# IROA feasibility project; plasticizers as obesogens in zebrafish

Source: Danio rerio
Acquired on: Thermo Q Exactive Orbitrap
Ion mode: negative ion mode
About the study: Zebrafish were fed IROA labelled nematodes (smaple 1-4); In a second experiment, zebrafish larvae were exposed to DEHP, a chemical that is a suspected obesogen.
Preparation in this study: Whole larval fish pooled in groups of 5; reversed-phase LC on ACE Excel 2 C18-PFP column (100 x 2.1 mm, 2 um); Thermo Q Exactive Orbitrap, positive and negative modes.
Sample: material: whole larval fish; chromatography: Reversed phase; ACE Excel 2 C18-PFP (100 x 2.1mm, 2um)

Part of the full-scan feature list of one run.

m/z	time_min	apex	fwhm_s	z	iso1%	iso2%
125.900	7.37	6.0e4	13	-	-	-
123.902	7.38	9.5e4	14	-	-	-
114.936	7.38	5.0e4	11	-	-	-
140.986	7.38	4.4e4	76	-	-	-
611.159	7.39	1.1e5	1	1	33	-
406.061	7.39	8.7e4	2	1	26	-
92.007	7.39	7.1e4	23	-	-	-
395.095	7.39	5.7e4	1	-	-	-
492.030	7.39	4.9e4	2	1	22	-
679.145	7.39	2.2e4	1	-	-	-
206.068	7.39	1.9e4	1	-	-	-
296.100	7.40	1.2e5	2	1	15	-
430.059	7.40	1.2e5	2	1	17	-
352.043	7.40	1.2e5	2	1	14	36
330.061	7.40	1.1e5	2	1	18	35
235.071	7.40	1.0e5	2	-	-	-
408.076	7.40	8.7e4	1	1	14	-
234.063	7.40	7.3e4	2	-	-	-
386.095	7.40	4.0e4	2	-	-	-
357.081	7.40	3.1e4	1	-	-	-
379.100	7.40	2.1e4	1	-	-	-
498.045	7.40	2.0e4	2	-	-	-
392.062	7.40	3.9e4	2	-	-	-
176.046	7.40	2.8e4	55	-	-	-
112.051	7.40	2.0e4	33	-	-	-
209.068	7.40	1.9e4	58	-	-	-
91.029	7.40	2.2e4	1	-	-	-
178.062	7.40	2.2e4	51	-	-	-
199.061	7.43	2.7e4	3	-	-	-
180.923	7.43	2.7e4	14	-	-	-
166.924	7.43	5.1e4	81	-	-	-
190.928	7.44	1.3e5	132	-	-	-
92.025	7.45	9.8e4	3	-	-	-
82.029	7.45	3.2e4	68	-	-	-
91.030	7.45	2.6e4	15	-	-	-
164.957	7.47	7.0e4	108	-	-	-
263.113	7.48	2.2e4	3	-	-	-
92.025	7.48	8.6e4	7	-	-	-
242.114	7.48	1.9e4	2	-	-	-
112.989	7.49	5.4e4	52	-	-	-
221.093	7.49	4.1e4	2	-	-	-
176.960	7.49	3.8e4	103	-	-	-
217.108	7.49	3.2e4	3	-	-	-
383.156	7.49	2.1e4	2	-	-	-
114.990	7.50	2.9e4	70	-	-	-
89.009	7.52	2.1e4	10	-	-	-
175.959	7.53	8.1e4	93	-	-	-
160.842	7.53	2.8e4	14	-	-	-
214.082	7.54	1.1e5	3	-	-	-
231.087	7.54	6.8e4	2	-	-	-
208.062	7.54	3.0e4	2	-	-	-
169.051	7.54	4.9e4	3	-	-	-
225.038	7.54	2.7e4	3	-	-	-
125.061	7.54	2.2e4	2	-	-	-
242.115	7.55	4.1e4	3	-	-	-
234.096	7.55	2.5e4	2	-	-	-
162.839	7.57	2.6e4	13	-	-	-
234.062	7.57	1.5e5	2	1	8	-
293.075	7.57	1.0e5	2	-	-	-
360.055	7.57	3.3e4	2	1	24	-
172.098	7.57	4.1e4	2	-	-	-
324.059	7.57	2.4e4	2	-	-	-
372.902	7.58	2.0e4	14	-	-	-
134.036	7.58	6.3e4	89	-	-	-
132.057	7.58	2.0e4	72	-	-	-
378.919	7.59	2.8e4	14	-	-	-
316.947	7.59	2.3e4	14	-	-	-
89.010	7.59	2.0e4	7	-	-	-
245.103	7.59	8.4e4	2	1	13	-
92.025	7.59	7.9e4	3	-	-	-
131.071	7.59	3.8e4	4	-	-	-
158.979	7.60	9.4e4	82	-	-	-
263.113	7.60	3.3e4	2	-	-	-
310.930	7.61	5.5e4	15	-	-	-
92.025	7.61	7.4e4	2	-	-	-
226.928	7.61	2.3e4	14	-	-	-
215.092	7.62	2.7e4	5	-	-	-
275.150	7.62	2.2e4	2	-	-	-
176.952	7.62	1.9e4	56	-	-	-
180.973	7.62	1.5e5	91	-	-	-
248.960	7.63	6.9e4	15	-	-	-
129.976	7.63	3.9e4	14	-	-	-
197.963	7.63	2.3e4	14	-	-	-
116.035	7.64	1.1e5	118	-	-	-
342.076	7.64	7.8e4	4	-	-	-
120.057	7.64	3.8e4	96	-	-	-
119.947	7.64	3.3e4	1	-	-	-
404.047	7.64	2.5e4	1	-	-	-
262.128	7.64	2.1e4	2	-	-	-
148.051	7.64	5.7e4	88	-	-	-
187.061	7.64	5.0e4	4	-	-	-
126.031	7.64	4.9e4	96	-	-	-
163.063	7.64	4.4e4	81	-	-	-
291.079	7.64	4.1e4	2	-	-	-
154.062	7.64	3.1e4	81	-	-	-
273.083	7.64	2.9e4	3	-	-	-
118.041	7.64	2.1e4	90	-	-	-
133.052	7.64	1.9e4	11	-	-	-
436.197	7.64	1.4e5	2	1	20	-
231.087	7.64	5.2e4	2	-	-	-
288.121	7.64	4.3e4	3	-	-	-
434.184	7.64	2.7e4	1	-	-	-
121.052	7.64	2.5e4	76	-	-	-
503.178	7.64	2.3e4	2	-	-	-
326.060	7.64	2.1e4	2	-	-	-
228.082	7.64	2.0e4	2	-	-	-
501.169	7.64	1.8e4	2	-	-	-
107.036	7.65	5.6e4	88	-	-	-
166.062	7.65	4.4e4	71	-	-	-
412.203	7.65	4.0e4	2	-	-	-
672.302	7.65	4.0e4	2	-	-	-
497.160	7.65	4.0e4	2	1	49	-
123.056	7.65	2.5e4	87	-	-	-
135.031	7.65	2.3e4	48	-	-	-
257.104	7.65	2.1e4	3	-	-	-
304.077	7.65	2.0e4	2	-	-	-
442.208	7.65	1.5e5	2	-	-	-
505.182	7.65	1.5e5	2	1	18	-
259.119	7.65	1.2e5	2	-	-	-
252.106	7.65	1.1e5	2	1	17	-
116.050	7.65	8.3e4	2	-	-	-
140.047	7.65	7.9e4	97	-	-	-
680.317	7.65	7.6e4	2	1	37	-
124.051	7.65	7.6e4	106	-	-	-
271.070	7.65	6.5e4	3	-	-	-
164.047	7.65	6.2e4	81	-	-	-
440.191	7.65	5.7e4	2	-	-	-
666.284	7.65	4.5e4	2	1	47	-
76.030	7.65	4.5e4	1	-	-	-
94.980	7.65	3.9e4	2	-	-	-
117.019	7.65	3.8e4	3	-	-	-
673.303	7.65	3.7e4	1	-	-	-
410.190	7.65	3.5e4	2	-	-	-
131.036	7.65	3.5e4	30	-	-	-
161.046	7.65	2.9e4	66	-	-	-
75.030	7.65	2.8e4	1	-	-	-
504.179	7.65	2.8e4	2	-	-	-
339.166	7.65	2.6e4	1	-	-	-
249.093	7.65	2.6e4	1	-	-	-
467.202	7.65	2.6e4	1	-	-	-
432.173	7.65	2.5e4	2	-	-	-
411.196	7.65	2.5e4	1	-	-	-
287.114	7.65	2.2e4	3	-	-	-
131.998	7.65	2.2e4	2	-	-	-
177.078	7.65	2.2e4	20	-	-	-
237.063	7.65	2.1e4	5	-	-	-
200.068	7.65	2.1e4	3	-	-	-
124.077	7.65	1.5e5	2	-	-	-
513.198	7.65	1.5e5	2	-	-	-
212.112	7.65	1.3e5	2	-	-	-
418.209	7.65	1.1e5	1	1	30	-
242.078	7.65	1.1e5	2	-	-	-
132.995	7.65	1.1e5	2	-	-	-
511.198	7.65	1.0e5	2	-	-	-
252.093	7.65	9.1e4	2	-	-	-
326.096	7.65	7.6e4	3	-	-	-
181.014	7.65	7.6e4	2	-	-	-
133.014	7.65	7.1e4	2	-	-	-
312.096	7.65	7.0e4	2	-	-	-
273.098	7.65	6.3e4	2	-	-	-
430.243	7.65	5.3e4	1	1	43	-
243.087	7.65	4.7e4	2	-	-	-
688.339	7.65	4.7e4	2	-	-	-
388.067	7.65	4.0e4	3	-	-	-
169.126	7.65	3.9e4	2	-	-	-
210.973	7.65	3.8e4	2	-	-	-
152.100	7.65	3.7e4	2	-	-	-
230.114	7.65	3.5e4	2	-	-	-
318.079	7.65	3.4e4	3	1	30	-
185.082	7.65	3.3e4	3	-	-	-
449.220	7.65	2.5e4	1	-	-	-
519.216	7.66	1.1e5	2	-	-	-
674.298	7.66	8.3e4	2	1	24	-
344.183	7.66	6.6e4	2	-	-	-
427.239	7.66	4.2e4	1	-	-	-
512.195	7.66	4.1e4	2	-	-	-
244.075	7.66	3.6e4	2	-	-	-
271.141	7.66	3.4e4	2	-	-	-
241.072	7.66	3.1e4	1	-	-	-
229.071	7.66	2.8e4	3	-	-	-
459.259	7.66	1.3e5	1	-	-	-
89.991	7.66	1.1e5	7	-	-	-
682.316	7.66	6.8e4	2	-	-	-
214.446	7.66	5.4e4	1	-	-	-
96.009	7.66	4.6e4	18	-	-	-
175.062	7.66	4.2e4	11	-	-	-
179.057	7.66	3.9e4	53	-	-	-
228.099	7.66	2.9e4	2	-	-	-
244.130	7.66	2.8e4	1	-	-	-
458.253	7.66	2.7e4	1	-	-	-
193.073	7.66	2.4e4	59	-	-	-
146.009	7.66	2.2e4	2	-	-	-
199.062	7.66	2.0e4	4	-	-	-
280.107	7.67	9.2e4	1	-	-	-
92.025	7.67	8.4e4	7	-	-	-
92.007	7.67	8.0e4	8	-	-	-
473.221	7.67	5.6e4	2	-	-	-
481.240	7.67	5.2e4	1	-	-	-
236.102	7.67	4.2e4	3	-	-	-
302.089	7.67	3.2e4	3	-	-	-
